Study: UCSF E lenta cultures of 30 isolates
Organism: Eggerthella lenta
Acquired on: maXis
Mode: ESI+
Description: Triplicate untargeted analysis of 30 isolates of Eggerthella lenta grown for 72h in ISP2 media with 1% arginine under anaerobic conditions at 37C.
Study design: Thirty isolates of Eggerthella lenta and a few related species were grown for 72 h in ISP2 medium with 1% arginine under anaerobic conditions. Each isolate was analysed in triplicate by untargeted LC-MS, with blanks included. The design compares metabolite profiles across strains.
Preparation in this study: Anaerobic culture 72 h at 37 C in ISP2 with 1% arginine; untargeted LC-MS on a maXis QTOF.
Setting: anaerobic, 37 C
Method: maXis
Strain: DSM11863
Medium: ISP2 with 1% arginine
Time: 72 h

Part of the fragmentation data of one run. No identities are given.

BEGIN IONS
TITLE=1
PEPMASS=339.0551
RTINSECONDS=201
93.0701 11
111.0425 11
121.0014 11
123.0422 22
124.0458 15
132.0503 12
133.0493 10
137.1306 11
161.0935 10
170.0590 10
177.0192 9
178.1252 10
179.1105 16
188.0699 10
195.0365 10
196.0356 16
198.0887 12
206.1506 13
206.9614 11
207.0519 10
207.0927 13
207.8702 13
210.0968 20
211.1011 11
235.0794 11
237.0784 10
256.0921 12
265.1441 10
268.1609 12
269.1297 11
271.1275 14
281.0329 10
289.1350 18
321.6762 11
337.1590 27
339.0537 100
END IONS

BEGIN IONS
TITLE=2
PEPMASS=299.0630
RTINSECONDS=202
95.0894 10
98.0673 8
98.9768 8
105.0323 7
123.0798 18
125.0630 9
139.1113 10
151.0861 8
166.0844 8
169.0147 7
188.0727 7
193.1180 8
206.0760 9
210.0453 7
211.0642 7
212.1171 7
225.0302 11
232.0718 10
238.1114 7
243.1396 7
248.1034 7
249.9879 7
256.9353 7
257.1688 12
258.9529 7
265.0276 9
266.9976 15
269.1835 7
271.1105 7
281.0582 31
283.0356 19
284.0282 10
286.0633 11
290.1320 8
297.1327 8
299.0625 100
END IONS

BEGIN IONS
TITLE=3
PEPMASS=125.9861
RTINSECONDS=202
83.0875 11
84.9595 100
116.9263 12
END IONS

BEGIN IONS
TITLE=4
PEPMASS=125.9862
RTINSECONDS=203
84.9610 100
113.0379 8
END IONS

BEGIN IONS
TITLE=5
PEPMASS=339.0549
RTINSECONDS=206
83.0490 3
93.0677 4
102.0911 5
122.0748 3
124.0788 6
128.0473 4
128.9869 3
136.0441 4
153.0900 3
157.0487 5
164.9961 4
174.0578 3
177.0918 3
179.1057 3
190.1113 3
199.1099 4
209.0642 4
211.0943 3
221.0600 4
230.0875 3
255.1478 4
258.1274 4
265.0251 3
269.1357 4
274.1258 3
274.8302 4
293.1327 3
299.0756 6
300.0847 3
305.9923 7
318.1146 4
320.1135 3
321.2206 5
322.2274 4
337.1139 11
339.0546 100
END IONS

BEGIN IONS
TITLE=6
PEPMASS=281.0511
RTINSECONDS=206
101.0595 11
111.0158 10
111.0807 20
115.0181 11
122.9792 12
136.0550 10
139.0060 17
164.0710 12
165.0891 20
182.0874 10
192.9977 21
194.9935 10
205.0113 21
207.0393 12
209.0126 15
210.9892 10
222.9995 11
223.0357 17
223.0950 13
225.0405 15
225.9981 10
232.9929 9
238.9671 11
243.0521 11
248.9868 86
250.9737 9
262.1872 10
265.0197 100
266.0253 19
267.0002 96
268.0083 24
268.9922 10
270.0031 14
275.1186 13
279.1537 25
281.0491 84
END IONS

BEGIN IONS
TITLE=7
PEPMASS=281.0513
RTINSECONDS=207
84.9599 30
89.0453 26
97.0201 34
107.0845 45
113.0627 33
116.9860 31
117.9972 26
121.0676 28
123.0468 26
123.0791 34
132.9658 36
143.0698 34
151.0202 27
164.1004 29
165.0907 27
169.0348 26
182.1256 32
197.0171 29
205.1263 36
207.0103 27
207.0327 45
227.0251 39
240.0724 31
247.1768 35
248.9939 64
249.9885 39
260.0819 31
265.0200 69
265.1070 55
267.0016 63
268.0009 38
269.1116 28
279.1120 42
279.1674 100
279.1967 27
281.0476 48
END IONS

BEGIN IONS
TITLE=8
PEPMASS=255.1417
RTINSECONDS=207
81.0681 9
90.9744 9
98.0581 9
109.0638 21
111.1194 9
121.0621 8
123.0818 13
128.0579 16
134.1070 9
137.0206 9
139.0223 25
144.0908 12
145.1048 10
153.9604 11
156.0359 8
162.1022 12
167.0707 9
170.9240 11
177.1286 9
180.0691 10
181.0871 14
182.1153 9
187.0337 10
195.0877 60
196.0764 11
197.0681 9
210.0331 8
215.0892 8
215.1142 10
216.9260 8
227.0828 14
233.0357 11
233.9986 8
236.0753 8
253.3062 9
255.1423 100
END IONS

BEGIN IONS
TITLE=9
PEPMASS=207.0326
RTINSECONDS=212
115.0038 3
118.9987 8
133.0123 16
137.0085 5
151.0235 7
162.9694 9
164.9869 5
169.0375 4
177.9577 4
178.9651 9
180.9779 4
188.9872 5
189.0234 9
191.0022 81
192.0011 24
192.9987 3
194.9927 4
196.9751 9
207.0325 100
END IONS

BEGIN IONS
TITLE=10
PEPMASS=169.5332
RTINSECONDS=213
75.0246 15
75.0412 7
76.0262 8
99.0630 6
109.0984 8
111.0827 12
114.0213 8
114.9524 12
115.9590 10
116.9492 5
123.0821 11
128.0213 7
131.9834 7
132.9628 7
134.9850 7
146.0491 9
149.0166 9
150.9732 11
151.0509 8
158.0249 100
158.1495 7
159.0222 15
160.0054 7
162.8192 7
167.0295 58
168.0198 9
END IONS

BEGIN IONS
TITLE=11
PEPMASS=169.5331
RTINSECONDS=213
75.0255 5
93.0710 5
109.0630 23
111.0814 7
125.0953 7
140.0180 4
143.9812 4
149.0194 16
151.0234 5
157.0074 6
158.0257 100
159.0238 9
167.0300 75
168.0291 12
END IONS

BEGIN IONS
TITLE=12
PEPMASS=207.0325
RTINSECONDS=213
118.9972 10
133.0126 16
151.0258 12
152.0228 4
158.0269 4
162.9705 4
164.9849 7
169.0354 5
175.9775 6
176.9808 6
178.9612 9
191.0012 92
192.0020 19
192.9969 9
194.9961 4
196.9782 8
207.0327 100
END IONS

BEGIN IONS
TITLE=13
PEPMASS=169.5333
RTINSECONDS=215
75.0244 9
88.9522 7
109.0634 13
111.0410 8
112.0476 4
113.0336 4
114.0661 5
116.9939 5
122.1050 4
123.0783 6
123.1180 5
129.0233 5
132.9630 4
140.0139 19
145.0697 7
147.9956 4
149.0210 19
149.0469 8
150.0164 10
154.0432 7
158.0259 100
158.1598 7
159.0248 13
167.0312 67
END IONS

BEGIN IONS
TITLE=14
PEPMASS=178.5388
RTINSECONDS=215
75.0266 48
91.0690 13
105.0585 16
114.9505 12
117.0669 7
121.1034 21
122.9724 10
130.9865 8
135.0695 13
140.0148 27
144.0056 7
149.0188 16
150.0066 14
153.1386 13
158.0250 100
158.1833 13
158.9216 8
159.0157 19
159.1186 15
160.0842 15
161.1044 16
166.9642 8
167.0098 18
167.0325 75
169.0320 12
169.0985 5
END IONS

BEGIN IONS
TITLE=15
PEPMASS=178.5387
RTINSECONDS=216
75.0250 43
114.9527 51
116.0689 16
119.0847 27
130.9811 23
132.9629 15
142.9298 21
148.0813 10
148.9944 40
149.0211 15
149.0413 19
151.0199 31
151.1706 6
158.0274 80
158.9970 15
160.0725 15
162.0208 16
164.0936 20
166.9492 18
167.0298 100
167.0581 20
172.9374 12
173.9405 22
END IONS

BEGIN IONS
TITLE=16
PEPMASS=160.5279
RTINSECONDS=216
75.0261 37
76.0297 5
93.0379 11
110.0497 7
114.9536 24
115.0026 4
118.9971 12
123.9881 7
130.0580 5
130.9852 5
132.9629 16
139.9878 7
140.0169 11
149.0196 31
150.0175 6
150.9803 6
150.9943 6
158.0253 100
158.0770 4
159.0255 13
END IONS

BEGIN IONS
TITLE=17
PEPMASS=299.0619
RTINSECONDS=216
99.0801 11
115.9642 11
130.0771 11
130.9844 25
153.0634 12
155.9667 14
158.0225 13
164.9525 11
180.9730 11
189.1258 11
190.9992 23
192.9826 12
195.0350 12
196.0249 14
196.1119 14
199.0888 13
207.0316 36
207.9946 11
211.0967 15
225.0438 50
250.9694 28
267.0045 16
268.1308 11
268.9783 37
270.1655 15
270.9768 31
283.0125 12
283.0524 18
285.0131 100
286.0082 19
286.0495 12
287.0172 15
290.0451 16
297.1364 20
297.2068 15
299.0579 28
END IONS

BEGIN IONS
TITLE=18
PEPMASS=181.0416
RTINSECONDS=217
75.0262 25
91.0559 4
114.9533 8
130.9842 6
132.9634 6
134.0146 4
140.0132 6
141.9622 5
149.0190 13
149.0446 11
150.0196 4
150.9723 7
151.0249 4
158.0255 100
159.0248 9
167.0303 58
168.0271 13
END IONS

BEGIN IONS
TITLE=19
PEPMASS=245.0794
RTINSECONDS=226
83.0844 6
86.0658 7
91.0550 9
98.0646 16
103.0061 9
111.0434 7
114.9521 12
119.0864 7
121.9384 11
127.0547 8
137.0625 6
140.0179 10
143.0194 11
144.9939 8
145.0891 11
153.0621 8
155.0719 7
158.0313 8
167.1097 13
169.1010 7
185.0165 8
190.0617 9
191.0494 9
193.9973 9
205.1419 6
209.1162 6
211.1460 10
212.0773 19
217.1225 6
227.0278 9
227.0698 6
227.1291 8
229.0306 9
230.1119 10
236.1255 11
245.0767 100
END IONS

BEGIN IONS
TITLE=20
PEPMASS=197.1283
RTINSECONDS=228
83.9277 18
98.0630 15
100.0751 48
110.0565 11
113.9415 10
119.0896 22
123.1142 17
127.0847 17
130.0836 16
133.9676 14
134.0621 16
142.0168 8
153.0654 12
154.9598 7
155.0061 9
155.1037 12
156.0618 12
164.0536 17
165.0684 19
167.0659 13
168.0754 18
169.1428 25
171.9658 11
174.0542 9
179.1011 12
181.1003 20
182.9761 11
185.0748 18
197.1317 100
END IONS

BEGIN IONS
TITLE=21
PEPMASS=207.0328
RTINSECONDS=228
81.0344 12
84.9595 65
93.0667 21
97.0224 24
102.9727 17
119.0002 26
121.0107 17
122.0943 13
123.0770 15
125.9877 14
137.0092 13
143.9772 17
148.9910 26
151.0787 16
152.0587 18
152.0844 19
153.0720 20
160.9593 28
162.8578 11
164.9445 18
164.9903 27
170.0339 36
175.9769 9
176.9837 43
178.9669 19
180.9764 9
188.9799 25
189.0241 17
191.0004 100
192.0039 55
193.0049 41
196.9742 31
197.9788 21
198.9506 16
200.9339 14
207.0293 87
END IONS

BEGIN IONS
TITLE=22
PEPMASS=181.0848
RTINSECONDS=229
75.0269 7
96.0888 6
114.9508 20
118.9972 7
119.0841 8
123.0416 7
123.0804 13
123.9827 7
130.9875 14
132.9592 8
132.9911 8
139.9621 6
141.9613 14
143.0776 6
149.0181 15
149.0392 13
150.0114 11
151.0217 8
153.0732 6
153.1383 19
154.9412 7
158.0250 85
158.0612 6
159.0288 10
159.9694 9
162.0927 14
162.9743 7
164.1095 6
165.1288 10
167.0292 100
168.0280 17
168.9849 6
169.0272 10
170.0317 8
178.0128 6
181.0847 21
END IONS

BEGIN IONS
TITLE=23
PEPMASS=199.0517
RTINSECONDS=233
76.9390 9
81.0710 10
85.0647 13
91.0643 13
93.0362 6
99.0530 11
99.9280 11
101.0444 10
103.0424 14
124.9882 11
132.9649 18
135.9451 14
138.0763 6
138.1049 8
141.0023 27
145.0115 9
150.9936 11
151.0126 11
159.0154 45
159.9664 8
160.0051 12
160.9053 10
164.9779 7
167.0089 13
168.0200 50
168.0743 14
170.0952 7
176.0352 13
182.1212 9
188.9686 72
189.9732 13
190.9518 100
END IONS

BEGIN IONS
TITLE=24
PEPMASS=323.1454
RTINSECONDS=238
80.9498 9
84.9593 10
99.0858 12
111.0076 11
123.0396 8
130.9763 11
132.9627 9
141.0372 11
141.0923 12
143.0371 9
148.9971 24
152.0594 15
161.0969 12
184.1065 8
185.0355 13
187.0475 8
201.1384 14
212.8648 11
215.0946 8
219.0850 8
223.1243 13
225.1097 10
229.0715 12
237.0540 10
253.0098 10
257.1212 10
263.0205 12
263.0569 9
275.1581 9
280.9862 10
315.0325 18
315.0648 9
321.0884 9
321.1758 12
321.2069 15
323.1456 100
END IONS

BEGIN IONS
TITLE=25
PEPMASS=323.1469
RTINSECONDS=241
81.0704 7
91.0557 6
98.9829 9
99.0813 6
110.0746 7
114.9504 11
119.0866 8
123.0812 13
125.0229 10
127.1117 9
148.9944 12
159.1040 9
160.1170 7
160.9833 7
167.0752 9
182.0500 9
209.0480 13
209.0824 6
225.0396 7
227.0345 8
229.1356 10
241.0762 7
243.0733 7
243.9404 6
248.9951 6
249.9151 9
263.1269 11
264.1370 7
265.0142 11
276.1616 7
297.0219 13
299.0709 7
321.0891 10
321.1454 7
321.2365 11
323.1506 100
END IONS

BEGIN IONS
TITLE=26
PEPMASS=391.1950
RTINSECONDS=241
119.0870 1
135.0798 1
139.0195 1
147.0803 1
151.0218 2
153.0363 1
155.0149 1
159.0813 1
163.0625 1
165.0689 1
171.0135 1
178.0430 1
179.0518 2
195.0488 1
195.0892 1
209.0593 1
211.0804 4
212.0868 1
223.0633 3
224.0710 1
225.0586 2
227.0780 2
261.0630 1
303.1061 2
318.1373 2
331.1380 1
335.1378 2
336.1469 1
359.1671 14
361.1778 1
374.1919 17
375.1924 3
376.1801 1
389.2183 2
389.2700 1
391.1945 100
END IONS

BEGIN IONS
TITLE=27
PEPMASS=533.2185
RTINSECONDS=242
111.0832 3
112.0734 3
133.0290 3
138.0628 3
149.0951 3
150.1038 3
164.0632 3
166.0581 3
177.0330 3
179.0761 2
181.0896 2
191.1054 6
195.0827 6
211.0809 6
213.0865 3
223.8512 3
225.0453 2
227.9435 3
278.1689 6
279.1834 3
280.1891 3
286.0685 2
316.0485 2
318.1291 5
320.9079 2
350.6817 3
361.1841 6
373.1829 11
374.1893 7
376.2088 2
391.1934 4
424.6877 2
461.1899 5
477.1595 5
478.1575 4
533.2220 100
END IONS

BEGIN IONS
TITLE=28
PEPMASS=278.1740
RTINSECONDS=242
93.0727 8
95.0835 9
97.0646 6
98.9756 7
108.0900 9
115.0543 6
129.0663 5
148.0810 10
151.0249 6
159.1191 6
160.9911 5
161.1314 7
166.9969 6
169.0229 6
170.9171 6
179.0355 7
183.0254 7
193.0225 7
196.0796 7
199.0410 6
207.0718 7
209.0135 7
219.0677 6
239.1658 13
242.0426 6
251.0663 6
251.0958 19
253.0885 8
254.1442 8
260.1008 6
261.1815 7
263.1005 7
267.1111 6
269.0688 7
276.2681 6
278.1734 100
END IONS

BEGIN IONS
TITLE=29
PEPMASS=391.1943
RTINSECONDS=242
115.0535 1
127.0204 2
137.0593 1
139.0228 1
148.0892 1
151.0727 1
155.0160 2
162.1016 1
163.0766 1
165.0932 1
167.0535 1
169.0309 1
176.0873 1
179.0522 1
195.0463 1
195.0819 1
197.0613 1
211.0788 5
223.0658 1
225.0458 1
227.0737 1
275.0750 1
303.1017 2
304.1040 1
318.1309 2
331.1355 1
335.1335 3
359.1686 12
360.1718 3
361.1763 1
374.1924 13
375.1943 3
376.1973 1
391.1953 100
END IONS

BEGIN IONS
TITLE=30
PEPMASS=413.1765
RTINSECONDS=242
84.0801 4
100.1128 4
110.0746 4
113.0597 5
120.0794 6
132.0430 4
135.0147 4
140.0490 5
141.0161 3
148.9954 5
157.0828 4
179.0382 5
181.0196 4
212.0595 5
226.1138 4
245.0289 4
252.1074 4
253.1011 4
255.1173 4
260.1193 5
263.1087 4
288.8813 4
289.1306 5
296.2725 4
300.9352 4
307.1278 4
311.1530 4
327.1405 3
361.1242 4
372.2103 4
377.6832 5
377.9198 5
386.1678 4
392.1653 4
392.6527 4
413.1783 100
END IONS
